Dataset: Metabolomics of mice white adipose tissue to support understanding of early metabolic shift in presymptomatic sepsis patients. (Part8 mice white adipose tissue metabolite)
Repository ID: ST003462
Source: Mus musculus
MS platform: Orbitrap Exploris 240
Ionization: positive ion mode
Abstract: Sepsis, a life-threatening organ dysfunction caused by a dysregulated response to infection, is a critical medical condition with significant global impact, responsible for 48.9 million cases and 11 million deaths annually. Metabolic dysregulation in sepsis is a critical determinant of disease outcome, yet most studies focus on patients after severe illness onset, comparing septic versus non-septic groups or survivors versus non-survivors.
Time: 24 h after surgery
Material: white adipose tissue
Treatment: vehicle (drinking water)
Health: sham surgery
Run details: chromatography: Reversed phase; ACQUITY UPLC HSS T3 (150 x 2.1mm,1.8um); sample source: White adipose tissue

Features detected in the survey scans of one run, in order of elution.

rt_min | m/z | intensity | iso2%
11.82 | 624.236 | 8.1e4 | -
11.82 | 193.159 | 7.6e4 | -
11.82 | 197.117 | 7.0e4 | -
11.82 | 538.539 | 6.6e4 | -
11.82 | 503.799 | 6.2e4 | -
11.82 | 365.303 | 6.2e4 | -
11.82 | 288.290 | 6.1e4 | -
11.83 | 430.389 | 7.2e5 | -
11.83 | 87.084 | 2.1e5 | -
11.83 | 543.842 | 9.2e4 | -
11.83 | 315.134 | 8.6e4 | -
11.83 | 215.126 | 7.2e4 | -
11.83 | 415.211 | 6.7e4 | -
11.83 | 127.075 | 6.6e4 | -
11.84 | 125.032 | 7.3e4 | -
11.85 | 271.206 | 1.0e5 | -
11.86 | 601.375 | 7.0e4 | -
11.86 | 168.102 | 6.3e4 | -
11.87 | 570.458 | 7.6e5 | -
11.87 | 730.531 | 1.2e5 | -
11.87 | 245.051 | 6.5e4 | -
11.88 | 272.258 | 8.2e4 | -
11.88 | 109.065 | 7.3e4 | -
11.88 | 103.050 | 6.9e4 | -
11.88 | 313.310 | 6.2e4 | -
11.90 | 115.039 | 1.7e5 | -
11.90 | 686.505 | 1.5e5 | -
11.90 | 758.570 | 9.5e4 | -
11.90 | 355.286 | 8.0e4 | -
11.90 | 257.247 | 7.3e4 | -
11.90 | 319.284 | 7.3e4 | -
11.90 | 103.075 | 7.1e4 | -
11.90 | 804.490 | 6.8e4 | -
11.90 | 136.990 | 6.6e4 | -
11.90 | 573.860 | 6.2e4 | -
11.91 | 526.431 | 7.5e5 | -
11.91 | 495.224 | 8.7e4 | -
11.91 | 183.138 | 7.3e4 | -
11.91 | 207.159 | 6.4e4 | -
11.92 | 348.275 | 9.8e4 | -
11.93 | 377.229 | 2.3e5 | -
11.93 | 270.279 | 1.7e5 | -
11.93 | 172.170 | 6.5e4 | -
11.93 | 267.268 | 6.2e4 | -
11.94 | 482.405 | 6.5e5 | -
11.94 | 70.073 | 7.6e4 | -
11.94 | 230.183 | 7.6e4 | -
11.94 | 230.890 | 6.5e4 | -
11.95 | 642.479 | 2.3e5 | -
11.95 | 135.102 | 8.1e4 | -
11.95 | 528.767 | 7.2e4 | -
11.95 | 119.085 | 7.2e4 | -
11.96 | 189.112 | 8.3e4 | -
11.96 | 735.574 | 7.2e4 | -
11.98 | 163.075 | 8.4e4 | -
11.98 | 322.272 | 7.7e4 | -
12.00 | 300.290 | 4.3e5 | -
12.00 | 388.394 | 2.5e5 | -
12.00 | 200.165 | 1.2e5 | -
12.00 | 643.483 | 9.6e4 | -
12.00 | 127.112 | 7.0e4 | -
12.00 | 104.071 | 6.3e4 | -
12.00 | 153.127 | 6.3e4 | -
12.01 | 598.452 | 2.7e5 | -
12.01 | 99.080 | 8.8e4 | -
12.01 | 114.066 | 6.8e4 | -
12.02 | 533.280 | 2.0e5 | -
12.03 | 193.970 | 9.1e4 | -
12.03 | 551.345 | 7.4e4 | -
12.03 | 595.371 | 7.4e4 | -
12.04 | 113.096 | 7.3e4 | -
12.04 | 143.107 | 7.2e4 | -
12.04 | 67.054 | 6.8e4 | -
12.04 | 537.463 | 6.8e4 | -
12.05 | 237.185 | 7.0e4 | -
12.06 | 543.842 | 7.2e4 | -
12.07 | 249.206 | 8.3e4 | -
12.07 | 804.490 | 6.3e4 | -
12.07 | 103.075 | 6.2e4 | -
12.07 | 244.227 | 6.1e4 | -
12.08 | 554.429 | 2.5e5 | 27
12.08 | 183.138 | 8.4e4 | -
12.08 | 197.117 | 7.0e4 | -
12.08 | 197.154 | 6.9e4 | -
12.08 | 297.242 | 6.8e4 | -
12.11 | 258.214 | 7.7e4 | -
12.11 | 150.113 | 6.6e4 | -
12.12 | 746.563 | 9.3e4 | -
12.12 | 131.070 | 7.6e4 | -
12.12 | 521.773 | 7.5e4 | -
12.12 | 136.990 | 6.8e4 | -
12.12 | 470.812 | 6.3e4 | -
12.13 | 702.537 | 1.5e5 | -
12.13 | 253.180 | 8.1e4 | -
12.13 | 517.778 | 8.1e4 | -
12.13 | 70.073 | 8.0e4 | -
12.13 | 573.358 | 7.4e4 | -
12.14 | 388.342 | 1.6e5 | -
12.14 | 269.211 | 6.8e4 | -
12.14 | 359.243 | 6.6e4 | -
12.15 | 510.400 | 2.8e5 | -
12.15 | 143.107 | 8.1e4 | -
12.15 | 684.203 | 6.2e4 | -
12.16 | 187.133 | 8.0e4 | -
12.16 | 415.211 | 8.0e4 | -
12.16 | 181.987 | 7.3e4 | -
12.16 | 287.269 | 6.4e4 | -
12.16 | 106.086 | 6.2e4 | -
12.17 | 326.147 | 7.1e4 | -
12.17 | 127.112 | 7.0e4 | -
12.17 | 230.183 | 6.4e4 | -
12.18 | 658.510 | 2.0e5 | -
12.18 | 319.284 | 7.0e4 | -
12.18 | 104.071 | 6.4e4 | -
12.19 | 278.245 | 7.6e5 | -
12.19 | 521.829 | 9.5e4 | -
12.19 | 730.531 | 9.3e4 | -
12.19 | 139.112 | 8.3e4 | -
12.19 | 294.219 | 7.6e4 | -
12.19 | 96.044 | 6.8e4 | -
12.20 | 480.157 | 7.2e4 | -
12.20 | 489.314 | 6.2e4 | -
12.22 | 168.102 | 7.4e4 | -
12.22 | 225.185 | 6.6e4 | -
12.23 | 614.484 | 2.5e5 | -
12.23 | 344.316 | 1.9e5 | -
12.23 | 466.374 | 1.8e5 | -
12.23 | 267.230 | 8.2e4 | -
12.23 | 365.303 | 7.6e4 | -
12.23 | 481.891 | 6.4e4 | -
12.23 | 114.066 | 6.2e4 | -
12.24 | 477.301 | 9.1e4 | -
12.24 | 267.268 | 6.4e4 | -
12.24 | 632.277 | 6.3e4 | -
12.25 | 193.159 | 7.0e4 | -
12.26 | 297.279 | 2.0e5 | -
12.26 | 337.272 | 9.3e4 | -
12.26 | 213.185 | 7.8e4 | -
12.26 | 279.232 | 7.4e4 | -
12.27 | 570.458 | 2.6e5 | -
12.27 | 564.359 | 6.7e4 | -
12.28 | 474.415 | 1.1e5 | -
12.28 | 189.112 | 7.6e4 | -
12.28 | 103.075 | 6.8e4 | -
12.29 | 129.048 | 8.1e4 | -
12.29 | 760.464 | 7.8e4 | -
12.29 | 153.127 | 7.2e4 | -
12.29 | 177.956 | 7.0e4 | -
12.29 | 207.174 | 6.8e4 | -
12.30 | 535.335 | 1.0e5 | -
12.30 | 309.240 | 9.9e4 | -
12.31 | 642.479 | 2.0e5 | -
12.31 | 243.195 | 8.4e4 | -
12.31 | 402.358 | 7.7e4 | -
12.31 | 106.086 | 6.2e4 | -
12.32 | 287.258 | 7.0e4 | -
12.32 | 528.768 | 6.8e4 | -
12.34 | 526.431 | 2.6e5 | -
12.34 | 297.242 | 8.1e4 | -
12.34 | 446.801 | 7.5e4 | -
12.34 | 538.539 | 7.1e4 | -
12.35 | 359.243 | 7.5e4 | -
12.35 | 158.962 | 6.3e4 | -
12.36 | 479.371 | 3.4e5 | -
12.36 | 422.347 | 1.0e5 | -
12.36 | 517.779 | 7.6e4 | -
12.37 | 482.405 | 2.7e5 | -
12.37 | 503.887 | 8.5e4 | -
12.37 | 253.143 | 7.9e4 | -
12.37 | 543.842 | 7.0e4 | -
12.37 | 85.101 | 6.6e4 | -
12.37 | 229.143 | 6.6e4 | -
12.37 | 361.222 | 6.2e4 | -
12.38 | 758.569 | 1.1e5 | -
12.38 | 579.361 | 9.0e4 | -
12.38 | 136.990 | 8.4e4 | -
12.38 | 495.224 | 8.4e4 | -
12.39 | 598.453 | 2.3e5 | -
12.39 | 439.379 | 2.3e5 | -
12.39 | 239.237 | 6.8e4 | -
12.39 | 326.147 | 6.7e4 | -
12.39 | 207.159 | 6.1e4 | -
12.39 | 237.221 | 6.1e4 | -
12.40 | 289.274 | 3.0e5 | -
12.40 | 385.379 | 2.1e5 | -
12.40 | 115.038 | 1.4e5 | -
12.40 | 481.890 | 8.2e4 | -
12.40 | 230.890 | 7.2e4 | -
12.40 | 348.311 | 6.4e4 | -
12.40 | 549.507 | 6.1e4 | -
12.41 | 438.379 | 2.5e5 | -
12.41 | 369.240 | 2.3e5 | -
12.41 | 306.300 | 7.7e4 | -
12.41 | 257.248 | 7.6e4 | -
12.41 | 199.133 | 7.2e4 | -
12.42 | 70.065 | 9.2e4 | -
12.42 | 565.855 | 9.1e4 | -
12.42 | 269.211 | 7.7e4 | -
12.42 | 532.711 | 6.6e4 | -
12.42 | 331.889 | 6.2e4 | -
